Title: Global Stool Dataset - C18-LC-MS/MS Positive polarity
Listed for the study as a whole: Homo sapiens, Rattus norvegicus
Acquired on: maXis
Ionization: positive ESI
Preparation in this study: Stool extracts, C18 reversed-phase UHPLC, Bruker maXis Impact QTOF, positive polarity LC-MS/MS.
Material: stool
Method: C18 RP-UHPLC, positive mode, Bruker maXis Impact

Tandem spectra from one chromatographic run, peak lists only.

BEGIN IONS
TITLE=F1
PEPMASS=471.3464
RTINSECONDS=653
471.346 999
321.276 195
187.150 62
217.165 59
147.111 58
308.211 56
322.295 56
468.312 51
187.034 48
201.168 46
137.128 45
469.372 45
154.054 43
199.149 42
299.235 42
118.072 40
180.145 38
243.214 37
END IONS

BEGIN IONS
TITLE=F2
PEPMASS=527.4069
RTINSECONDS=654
358.267 999
198.128 707
189.124 519
377.240 283
358.768 268
187.147 266
207.134 225
163.145 219
307.187 189
161.129 187
290.193 174
165.091 161
335.227 146
214.132 144
98.976 142
177.119 142
279.163 142
228.060 141
END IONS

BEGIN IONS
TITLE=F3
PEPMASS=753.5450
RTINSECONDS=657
592.439 999
593.441 481
610.449 310
717.520 188
611.453 140
718.534 129
594.445 84
377.236 78
453.327 77
457.327 76
321.238 70
328.154 62
165.093 60
457.294 53
590.436 52
191.043 49
168.101 48
361.279 47
END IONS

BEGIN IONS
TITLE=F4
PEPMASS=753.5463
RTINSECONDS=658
592.439 999
593.441 298
610.452 246
717.532 87
594.445 85
611.445 83
328.149 72
165.091 71
457.329 63
751.529 61
626.448 61
377.239 54
590.417 48
166.090 47
275.165 47
425.345 46
591.433 46
203.111 42
END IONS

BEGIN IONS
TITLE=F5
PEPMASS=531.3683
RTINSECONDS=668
531.370 999
281.176 276
529.364 225
307.179 202
258.027 154
241.129 139
311.186 137
110.107 135
180.105 133
335.211 133
257.214 129
329.180 127
421.231 126
292.234 124
165.968 122
195.133 122
133.101 120
216.176 120
END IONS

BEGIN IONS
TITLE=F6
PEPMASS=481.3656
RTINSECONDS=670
481.369 999
165.095 290
171.120 195
189.165 192
147.114 185
321.278 175
187.002 172
149.129 154
462.323 154
409.343 151
479.361 147
317.188 142
289.289 138
319.258 138
223.095 136
257.124 136
300.233 136
299.235 134
END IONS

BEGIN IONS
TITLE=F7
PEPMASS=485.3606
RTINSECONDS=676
485.360 999
483.347 114
321.277 54
301.015 40
166.089 34
133.094 34
165.096 34
187.038 34
207.180 34
119.084 33
147.128 33
229.126 33
102.056 32
253.190 32
282.149 32
319.254 32
368.311 32
160.117 32
END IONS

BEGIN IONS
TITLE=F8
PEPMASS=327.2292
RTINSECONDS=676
327.229 999
303.187 185
107.087 103
285.289 95
325.214 92
91.076 74
207.136 74
247.250 72
156.887 70
241.115 68
257.184 68
121.065 67
187.149 66
271.231 65
131.077 63
137.133 63
218.126 62
176.987 61
END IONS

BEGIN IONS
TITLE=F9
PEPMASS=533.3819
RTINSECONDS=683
533.380 999
531.368 452
224.091 198
157.103 179
334.153 177
347.269 151
317.206 146
357.299 146
358.825 137
171.116 130
149.103 127
151.120 127
154.079 127
119.085 125
48.952 122
108.924 120
261.161 120
387.076 120
END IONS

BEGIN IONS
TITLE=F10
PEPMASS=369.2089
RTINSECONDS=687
369.206 999
327.240 316
127.996 227
144.970 174
224.097 137
180.950 129
321.221 129
117.972 122
166.165 122
110.981 119
241.073 119
121.098 117
135.976 117
160.989 117
159.123 116
216.990 116
142.010 112
367.247 111
END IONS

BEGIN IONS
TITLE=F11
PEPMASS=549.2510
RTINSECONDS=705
549.252 999
521.257 63
523.275 47
462.238 33
522.252 27
490.236 26
495.263 24
304.227 16
534.227 16
506.232 15
547.488 15
477.253 14
519.227 13
449.283 13
326.221 12
448.215 12
424.265 12
524.270 12
END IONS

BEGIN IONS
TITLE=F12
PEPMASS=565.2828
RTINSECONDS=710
565.284 999
563.267 112
168.094 105
534.300 76
169.102 75
506.271 66
427.837 64
155.987 63
269.062 63
500.123 59
535.266 59
309.314 58
277.146 56
357.996 55
492.340 55
282.302 54
321.353 54
64.913 52
END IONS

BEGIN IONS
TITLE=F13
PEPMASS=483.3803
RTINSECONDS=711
483.382 999
481.365 493
140.068 178
327.227 135
396.293 121
363.086 112
207.179 109
167.094 106
143.109 105
178.176 102
270.927 102
424.251 101
152.084 99
222.217 99
248.923 95
122.101 92
198.203 91
237.050 90
END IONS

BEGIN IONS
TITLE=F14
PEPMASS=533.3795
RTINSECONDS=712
533.384 999
509.293 513
309.207 407
283.190 382
422.256 290
311.226 259
281.173 254
203.173 207
531.265 203
531.366 203
255.203 185
225.098 173
310.208 173
176.118 169
247.023 169
205.056 160
123.109 158
521.252 158
END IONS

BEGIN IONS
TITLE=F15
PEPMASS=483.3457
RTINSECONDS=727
483.349 999
465.331 269
466.343 197
481.365 144
133.103 139
409.346 120
175.143 117
161.127 87
131.091 81
467.400 78
215.994 77
52.974 75
150.105 74
165.167 74
334.131 74
475.302 72
333.818 71
382.137 71
END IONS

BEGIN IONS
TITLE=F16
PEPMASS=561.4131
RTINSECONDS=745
561.416 999
311.220 418
559.400 288
337.235 204
309.204 184
283.185 151
339.253 148
500.137 137
137.135 135
338.231 133
335.207 113
303.223 104
312.221 90
149.097 85
333.075 83
139.105 82
212.138 82
273.131 82
END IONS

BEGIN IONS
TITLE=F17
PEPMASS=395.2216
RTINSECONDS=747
189.006 999
174.991 979
173.011 837
158.996 754
185.011 737
170.995 729
184.985 662
156.981 568
145.019 536
331.181 526
130.998 500
199.027 480
176.987 425
199.005 420
313.170 357
167.037 346
160.989 341
116.978 329
END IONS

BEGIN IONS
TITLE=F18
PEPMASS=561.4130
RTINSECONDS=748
561.415 999
337.235 417
559.395 187
338.240 164
309.207 147
281.175 141
500.142 133
335.219 117
311.214 106
307.209 100
340.257 97
209.074 95
237.218 95
283.185 95
256.089 87
157.101 85
443.294 84
559.492 84
END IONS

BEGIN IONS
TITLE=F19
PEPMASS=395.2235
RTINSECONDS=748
158.992 999
331.176 974
174.990 972
173.008 815
170.997 759
189.006 711
187.004 665
184.986 644
185.009 601
313.170 589
176.989 404
175.991 388
157.975 386
167.039 379
157.016 375
191.004 357
199.026 357
131.001 350
END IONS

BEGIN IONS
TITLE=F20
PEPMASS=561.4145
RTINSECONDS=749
561.414 999
337.239 356
281.170 229
559.398 197
500.132 143
145.086 124
311.220 116
232.145 98
344.308 84
283.151 83
277.815 81
283.192 81
107.066 80
544.178 79
251.930 78
397.204 76
401.099 76
281.295 75
END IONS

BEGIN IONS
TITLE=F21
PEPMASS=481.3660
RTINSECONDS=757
481.366 999
225.115 150
479.326 148
461.437 133
225.151 130
109.104 125
256.063 114
422.279 114
365.067 111
376.141 108
180.103 105
209.952 105
222.086 104
253.139 104
148.001 102
191.095 102
264.936 102
291.975 102
END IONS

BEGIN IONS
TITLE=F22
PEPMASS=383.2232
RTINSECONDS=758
383.224 999
172.990 168
338.345 164
201.019 139
135.115 125
176.986 125
303.309 120
296.327 116
95.085 115
142.121 108
191.185 107
321.313 107
177.164 106
146.003 90
153.002 89
153.133 86
169.029 80
195.046 78
END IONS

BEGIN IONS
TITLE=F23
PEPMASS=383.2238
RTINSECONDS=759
383.224 999
172.988 165
199.028 155
339.336 133
226.017 105
139.113 83
381.300 82
338.337 79
213.047 76
107.086 71
202.030 68
205.017 68
175.072 67
303.304 67
109.102 64
201.020 62
191.186 61
199.063 61
END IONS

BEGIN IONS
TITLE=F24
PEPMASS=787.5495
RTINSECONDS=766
787.550 999
395.259 222
184.073 101
483.335 53
397.267 46
751.947 41
356.258 40
785.538 40
712.020 39
407.333 39
357.282 38
294.085 34
392.287 34
655.298 33
353.266 32
751.587 32
564.317 32
379.274 31
END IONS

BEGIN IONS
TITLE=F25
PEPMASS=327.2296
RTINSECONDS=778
327.231 999
215.887 222
325.215 169
194.870 165
233.902 144
243.892 125
325.331 115
117.962 114
171.001 114
205.087 111
150.073 109
178.821 105
242.167 103
256.890 100
242.869 99
157.028 94
183.043 94
220.059 93
END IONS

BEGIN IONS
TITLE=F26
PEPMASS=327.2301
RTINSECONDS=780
327.230 999
325.207 192
233.897 172
220.859 137
217.879 125
204.882 102
141.078 101
174.864 101
243.883 101
215.887 100
245.880 100
245.030 88
255.955 88
181.061 85
83.015 84
301.077 84
118.970 83
142.107 81
END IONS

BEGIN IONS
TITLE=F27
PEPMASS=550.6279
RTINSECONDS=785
550.632 999
162.906 141
548.545 127
299.183 121
288.150 112
377.202 110
354.264 107
351.259 103
389.367 103
187.107 100
166.085 98
452.252 98
193.098 97
390.199 93
502.710 93
338.012 92
377.338 92
383.311 92
END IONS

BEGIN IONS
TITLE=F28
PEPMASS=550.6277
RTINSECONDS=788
550.630 999
135.122 198
168.101 155
285.085 139
429.080 137
365.091 132
248.114 124
119.085 122
171.097 122
383.055 119
411.279 117
149.059 115
213.106 115
147.117 114
439.056 114
418.250 110
175.146 109
133.099 107
END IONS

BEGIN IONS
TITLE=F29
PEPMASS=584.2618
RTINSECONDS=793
299.139 999
286.130 202
300.141 173
301.152 125
271.108 64
227.119 60
297.123 54
287.129 49
271.148 48
299.083 46
288.145 45
END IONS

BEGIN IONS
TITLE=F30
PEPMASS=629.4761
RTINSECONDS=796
629.477 999
627.458 489
351.258 145
345.240 143
611.442 134
153.089 105
181.117 103
131.065 102
332.237 102
333.194 102
389.124 100
611.479 99
327.222 97
115.076 96
249.230 96
301.190 96
332.970 96
333.239 96
END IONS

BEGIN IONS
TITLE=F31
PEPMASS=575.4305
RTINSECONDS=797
575.430 999
573.414 326
351.251 190
572.431 131
281.179 99
225.110 87
207.179 85
448.313 85
277.145 83
534.866 83
557.424 83
123.116 81
159.100 78
128.068 77
217.047 76
229.103 76
238.130 76
271.294 76
END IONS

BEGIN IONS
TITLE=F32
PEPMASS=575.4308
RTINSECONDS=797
575.428 999
351.248 457
573.408 290
349.240 142
352.256 113
251.151 109
281.166 109
572.396 107
572.141 102
285.159 100
149.060 97
209.152 97
329.114 97
181.133 96
461.353 95
463.353 95
121.106 93
300.974 93
END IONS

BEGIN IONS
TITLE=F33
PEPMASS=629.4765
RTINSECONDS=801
629.477 999
627.462 650
626.446 190
611.456 151
627.384 151
613.496 147
307.122 146
286.758 137
249.151 123
332.238 123
626.927 123
616.551 118
162.904 116
317.152 116
587.221 116
627.290 112
548.201 111
318.708 109
END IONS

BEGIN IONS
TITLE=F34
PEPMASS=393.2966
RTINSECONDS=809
149.023 999
393.296 132
150.028 105
121.028 58
257.041 48
349.239 48
189.012 47
199.033 43
158.996 42
229.048 42
END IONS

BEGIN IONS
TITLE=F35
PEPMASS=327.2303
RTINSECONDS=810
327.230 999
325.208 154
175.114 75
212.060 73
220.871 73
272.333 73
307.227 72
183.124 71
142.976 70
256.266 70
243.880 69
242.158 67
158.962 66
233.895 66
202.132 65
226.095 65
199.147 64
205.913 64
END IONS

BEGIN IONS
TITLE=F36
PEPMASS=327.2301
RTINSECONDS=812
327.232 999
284.292 233
325.214 142
285.295 87
192.913 86
187.894 85
202.868 84
256.272 84
215.887 74
266.107 73
248.036 72
150.107 71
149.023 69
286.271 69
189.120 68
123.116 67
223.856 67
325.324 67
END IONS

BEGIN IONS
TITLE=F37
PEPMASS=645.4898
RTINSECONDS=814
645.489 999
498.978 124
524.148 121
310.143 110
447.278 110
420.171 106
173.063 103
129.114 100
320.231 100
245.114 98
271.048 95
218.161 93
246.049 93
347.213 90
273.035 89
518.312 89
180.099 87
275.194 87
END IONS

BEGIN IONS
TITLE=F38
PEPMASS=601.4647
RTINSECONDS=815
601.467 999
305.209 67
277.222 62
164.004 61
401.868 61
599.961 61
199.158 59
381.181 59
599.879 59
465.113 58
351.325 57
571.560 57
178.086 56
266.174 56
217.114 55
351.240 55
461.075 54
598.395 54
END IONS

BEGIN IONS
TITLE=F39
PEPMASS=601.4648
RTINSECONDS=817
601.463 999
351.273 134
511.007 124
599.455 120
326.185 113
241.187 110
301.266 108
409.752 108
489.345 106
468.350 104
269.062 101
249.142 99
346.210 99
430.241 99
492.895 97
115.069 95
243.077 95
229.102 94
END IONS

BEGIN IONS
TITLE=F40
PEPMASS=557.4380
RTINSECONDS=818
557.434 999
189.127 75
126.979 70
96.086 68
159.035 68
225.070 68
289.085 64
329.283 63
153.950 62
284.810 61
540.264 61
265.967 60
487.144 60
165.095 55
209.160 54
436.036 54
539.476 54
162.908 53
END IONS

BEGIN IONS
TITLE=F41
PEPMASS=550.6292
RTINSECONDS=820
550.629 999
435.373 136
127.039 129
283.168 122
147.119 117
164.111 111
190.958 111
207.133 111
287.284 108
53.937 103
129.075 103
520.269 103
186.029 101
196.054 101
235.241 101
236.878 101
507.181 101
523.461 101
END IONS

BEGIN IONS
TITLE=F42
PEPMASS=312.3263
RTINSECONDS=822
312.327 999
310.305 184
156.138 159
172.089 151
195.070 130
116.109 125
211.999 125
237.114 119
271.177 116
184.120 113
270.149 113
182.103 109
130.071 106
186.996 106
160.034 104
119.080 102
141.076 102
297.154 100
END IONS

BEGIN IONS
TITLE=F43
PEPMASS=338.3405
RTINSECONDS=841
338.341 999
298.313 128
95.089 125
303.305 120
229.151 109
133.098 105
121.104 102
269.192 99
231.159 97
127.075 96
151.110 96
205.198 94
168.218 91
251.239 91
284.297 91
297.145 91
128.111 89
220.183 89
END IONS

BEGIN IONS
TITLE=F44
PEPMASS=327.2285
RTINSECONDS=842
327.230 999
215.884 160
220.877 114
238.877 106
233.894 86
210.888 84
325.207 83
221.876 78
202.873 75
116.108 74
130.999 71
266.090 71
210.099 69
235.901 68
284.288 68
204.856 67
137.098 65
177.161 65
END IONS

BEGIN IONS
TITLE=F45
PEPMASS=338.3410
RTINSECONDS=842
338.344 999
163.149 192
295.211 126
114.088 123
111.081 118
186.102 118
158.159 114
253.180 114
149.125 109
195.103 109
121.104 107
269.871 107
284.303 107
179.130 102
133.103 100
175.111 98
290.185 98
137.133 96
END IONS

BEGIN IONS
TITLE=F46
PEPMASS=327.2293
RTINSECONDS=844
327.230 999
325.210 167
215.891 140
233.907 140
115.962 138
230.874 125
210.887 114
238.879 111
225.118 83
244.887 82
234.903 81
139.987 79
145.108 79
117.961 78
130.118 78
185.136 78
235.888 78
291.110 78
END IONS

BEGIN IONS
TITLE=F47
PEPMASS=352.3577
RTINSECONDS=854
352.356 999
216.178 114
143.087 110
187.118 110
286.755 109
284.115 102
159.110 100
181.832 100
190.897 100
269.193 100
305.108 99
221.018 97
264.093 97
193.062 95
199.001 95
245.896 95
147.122 94
248.164 94
END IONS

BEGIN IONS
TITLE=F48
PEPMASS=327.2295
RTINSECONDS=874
327.229 999
325.215 311
215.891 174
212.882 170
174.865 150
220.866 150
243.888 146
158.962 143
245.884 137
232.865 136
242.056 123
234.893 119
233.898 109
240.875 106
238.881 104
228.895 102
126.967 98
121.102 97
END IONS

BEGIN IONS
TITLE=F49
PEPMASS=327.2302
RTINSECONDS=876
327.228 999
192.870 110
261.894 107
215.889 102
243.889 99
238.878 98
325.215 94
217.889 91
235.900 86
202.864 81
233.901 75
220.871 73
158.964 70
234.901 64
236.915 63
285.185 62
115.967 61
202.904 60
END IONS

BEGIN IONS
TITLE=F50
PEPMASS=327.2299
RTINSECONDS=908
327.230 999
238.877 276
215.884 265
325.215 212
195.862 181
233.901 181
228.896 165
243.879 158
261.897 158
245.881 139
230.868 137
217.882 135
171.808 132
235.899 130
279.248 130
160.034 126
230.897 124
258.880 123
END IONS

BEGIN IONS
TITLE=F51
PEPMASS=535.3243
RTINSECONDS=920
535.321 999
258.975 156
148.981 151
212.992 140
258.048 140
184.136 131
195.169 129
323.182 124
477.139 124
359.248 122
453.799 122
491.289 120
233.078 117
184.892 115
426.806 115
318.983 110
365.218 110
400.040 110
END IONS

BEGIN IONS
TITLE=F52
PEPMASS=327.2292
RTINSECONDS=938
327.228 999
233.900 546
115.966 441
325.212 405
210.885 282
243.885 264
261.904 246
98.962 209
259.164 200
192.869 191
215.886 178
173.000 175
284.168 173
238.878 166
242.873 166
252.920 148
325.169 148
214.169 143
END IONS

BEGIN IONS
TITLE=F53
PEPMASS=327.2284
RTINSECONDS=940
327.229 999
228.890 230
215.885 213
238.871 176
220.870 165
115.970 160
230.866 118
232.871 118
192.865 115
193.991 108
243.882 106
233.898 105
190.008 104
190.985 102
107.087 101
117.957 101
160.107 101
233.935 99
END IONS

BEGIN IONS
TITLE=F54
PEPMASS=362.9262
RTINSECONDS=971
158.963 999
226.953 370
90.975 294
316.136 154
361.299 150
89.903 142
281.158 129
275.243 127
360.237 127
198.068 121
311.057 119
167.073 114
280.162 114
280.099 110
160.925 108
276.243 106
154.029 104
273.140 104
END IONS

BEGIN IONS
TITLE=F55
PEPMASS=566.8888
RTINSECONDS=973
226.951 999
158.963 536
227.953 141
284.293 94
194.984 59
522.265 58
404.126 54
156.014 51
337.818 51
90.981 51
287.135 51
250.024 50
437.183 49
133.087 48
184.887 48
159.967 47
111.937 46
148.090 46
END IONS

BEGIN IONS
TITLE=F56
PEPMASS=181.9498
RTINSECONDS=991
97.969 999
113.963 286
141.958 216
118.944 163
100.931 155
126.966 123
98.973 113
140.959 111
99.933 109
116.971 103
128.940 97
137.963 89
98.939 72
98.959 72
95.973 69
96.939 68
108.961 65
115.981 55
END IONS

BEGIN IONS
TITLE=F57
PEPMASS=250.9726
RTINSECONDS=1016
115.959 999
133.968 320
164.998 232
131.971 180
163.078 153
134.978 151
146.919 126
98.007 124
203.941 124
226.863 120
150.930 117
206.908 115
208.924 115
211.856 115
208.943 113
167.919 111
224.933 111
54.986 110
END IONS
